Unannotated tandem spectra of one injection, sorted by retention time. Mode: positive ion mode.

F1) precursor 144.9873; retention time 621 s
mzs <- c(121.9657, 122.9693, 131.9625)
intensities <- c(100.0, 4.4, 40.4)

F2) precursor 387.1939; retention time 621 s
mzs <- c(80.9447, 82.9428, 90.9741, 150.9342, 158.9692, 275.0630, 283.1505, 317.2097, 341.1972, 362.8720, 384.8566, 385.1334, 385.2603, 387.1996)
intensities <- c(2.0, 6.9, 2.3, 2.4, 2.6, 3.5, 2.9, 2.3, 9.1, 2.1, 3.1, 2.4, 35.4, 100.0)

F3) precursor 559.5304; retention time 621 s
mzs <- c(117.0581, 146.1144, 159.1360, 170.9632, 216.9161, 289.0795, 369.2343, 457.2843, 515.3282, 516.3215, 524.3420, 556.3712, 556.9022, 557.3753)
intensities <- c(41.6, 36.0, 24.7, 29.2, 27.0, 43.8, 28.1, 38.2, 100.0, 46.1, 34.8, 75.3, 41.6, 74.2)

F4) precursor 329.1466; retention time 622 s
mzs <- c(80.9483, 90.9778, 98.9737, 128.9520, 132.9843, 144.0024, 158.9665, 226.0601, 283.1517, 286.9921, 296.0357, 311.1674, 327.2026, 327.2374)
intensities <- c(60.0, 62.5, 77.5, 82.5, 50.0, 65.0, 82.5, 65.0, 95.0, 47.5, 57.5, 50.0, 67.5, 100.0)

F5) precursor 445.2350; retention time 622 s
mzs <- c(109.9684, 176.0640, 209.0370, 216.9193, 259.0596, 335.1034, 341.1860, 370.2632, 382.9117, 399.2301, 400.2263, 443.3010, 443.3455, 445.2394)
intensities <- c(2.8, 2.6, 2.7, 2.4, 2.7, 3.8, 2.8, 2.4, 3.3, 7.3, 6.4, 14.2, 7.9, 100.0)

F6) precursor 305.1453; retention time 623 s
mzs <- c(80.9482, 155.0372, 234.2108, 236.9869, 303.2702, 303.3162)
intensities <- c(39.6, 56.2, 45.8, 100.0, 37.5, 77.1)

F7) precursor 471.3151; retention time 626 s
mzs <- c(146.1064, 163.0204, 166.9818, 190.8757, 243.9315, 272.0765, 293.1350, 336.1216, 400.9601, 456.4235, 465.0098, 468.4213, 469.2091, 469.8026)
intensities <- c(61.1, 100.0, 83.3, 72.3, 72.3, 97.2, 75.0, 77.7, 83.3, 97.2, 97.2, 61.1, 86.1, 97.2)

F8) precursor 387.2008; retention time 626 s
mzs <- c(178.8997, 198.0866, 200.1433, 257.0769, 283.1541, 284.1551, 317.0520, 327.1649, 341.1847, 342.1924, 345.0003, 350.9085, 385.2584, 387.1969)
intensities <- c(3.5, 3.5, 3.8, 3.4, 4.6, 4.8, 5.1, 3.7, 11.3, 5.3, 3.7, 3.5, 28.6, 100.0)

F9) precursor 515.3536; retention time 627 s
mzs <- c(140.9740, 153.0523, 189.1204, 203.0659, 218.9382, 280.0950, 286.9992, 341.1879, 402.1154, 469.3183, 512.5045, 513.3401, 513.4539, 515.3577)
intensities <- c(3.3, 3.2, 4.6, 4.1, 5.7, 4.8, 5.2, 4.2, 3.8, 3.6, 4.5, 4.9, 5.4, 100.0)

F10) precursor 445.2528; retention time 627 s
mzs <- c(107.9671, 195.0983, 238.9094, 259.1287, 336.9890, 385.1539, 399.2377, 401.2125, 404.9779, 441.2249, 441.4379, 442.3605, 443.2972, 443.3274)
intensities <- c(24.1, 26.9, 23.1, 25.0, 25.9, 23.1, 100.0, 20.4, 47.2, 38.9, 20.4, 21.3, 57.4, 82.4)

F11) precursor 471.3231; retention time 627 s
mzs <- c(195.1222, 216.9249, 285.8343, 304.9749, 327.9792, 343.2715, 349.1160, 353.1516, 401.0897, 423.3337, 468.2520, 469.2009, 469.2722, 469.3478)
intensities <- c(76.5, 82.3, 91.2, 79.4, 76.5, 85.3, 100.0, 82.3, 82.3, 76.5, 91.2, 85.3, 100.0, 85.3)

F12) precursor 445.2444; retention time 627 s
mzs <- c(117.0922, 195.0627, 214.1655, 242.9265, 253.1764, 341.1847, 385.2745, 386.2616, 388.7478, 399.1902, 399.2355, 417.2585, 443.3193, 445.2430)
intensities <- c(3.8, 3.7, 3.3, 7.9, 3.4, 6.3, 4.6, 3.3, 3.4, 3.4, 14.1, 4.4, 12.8, 100.0)

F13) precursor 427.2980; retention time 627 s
mzs <- c(190.9043, 260.0553, 274.2776, 312.8257, 358.9583, 378.9108, 379.3397, 380.3102, 386.9781, 407.1897, 425.2141, 427.3028)
intensities <- c(2.5, 2.0, 3.6, 1.7, 1.8, 1.7, 3.4, 1.8, 6.8, 2.3, 2.6, 100.0)

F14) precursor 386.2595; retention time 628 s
mzs <- c(162.0223, 181.0209, 212.1982, 213.0439, 234.0039, 251.0885, 265.1583, 297.0937, 307.1685, 338.3409, 341.1916, 342.2034, 363.9524, 384.2637)
intensities <- c(37.5, 51.6, 45.3, 46.9, 45.3, 40.6, 39.1, 46.9, 37.5, 71.9, 64.1, 100.0, 51.6, 46.9)

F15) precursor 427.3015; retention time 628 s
mzs <- c(135.0556, 159.0383, 278.0599, 314.9373, 365.2523, 388.9731, 409.2406, 411.0183, 411.1752, 424.4857, 425.2707, 425.3439, 425.4807, 427.3032)
intensities <- c(3.8, 4.0, 5.6, 6.3, 3.7, 4.2, 5.4, 6.5, 4.5, 7.7, 7.2, 4.2, 4.0, 100.0)

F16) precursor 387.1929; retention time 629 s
mzs <- c(254.9827, 280.9803, 283.1457, 287.1570, 319.0052, 320.9781, 321.1188, 329.1646, 341.1960, 342.2062, 346.9748, 356.1558, 383.1751, 385.2582)
intensities <- c(14.4, 7.7, 24.0, 9.1, 11.5, 13.0, 9.6, 12.5, 66.4, 13.5, 11.1, 8.7, 9.1, 100.0)

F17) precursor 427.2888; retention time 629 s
mzs <- c(80.9446, 126.9733, 135.0759, 158.0182, 203.9443, 218.0438, 253.1408, 258.8911, 274.2838, 282.2826, 290.9333, 381.3403, 410.2137, 425.5013)
intensities <- c(84.7, 56.4, 76.9, 87.2, 100.0, 74.4, 82.1, 64.1, 97.4, 87.2, 59.0, 69.2, 76.9, 64.1)

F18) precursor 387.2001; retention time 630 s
mzs <- c(80.9476, 90.9744, 205.1232, 216.9242, 221.1389, 242.1084, 283.1495, 319.0006, 339.2093, 341.1965, 342.2006, 384.9910, 385.2555, 387.1988)
intensities <- c(4.4, 2.9, 3.1, 2.8, 3.8, 3.1, 5.9, 4.1, 4.9, 9.3, 4.5, 4.3, 38.2, 100.0)

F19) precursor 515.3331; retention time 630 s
mzs <- c(167.9259, 245.1208, 286.1972, 350.9632, 381.7893, 405.1831, 448.9668, 469.3138, 470.3129, 475.0243, 495.2426, 512.5097, 513.4222, 513.4969)
intensities <- c(25.0, 30.0, 26.0, 21.0, 32.0, 23.0, 31.0, 26.0, 23.0, 28.0, 43.0, 100.0, 34.0, 23.0)

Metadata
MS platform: maXis
Study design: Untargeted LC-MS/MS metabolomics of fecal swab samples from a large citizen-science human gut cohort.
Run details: run type: blank
Data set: AmericanGut3K dataset
MassIVE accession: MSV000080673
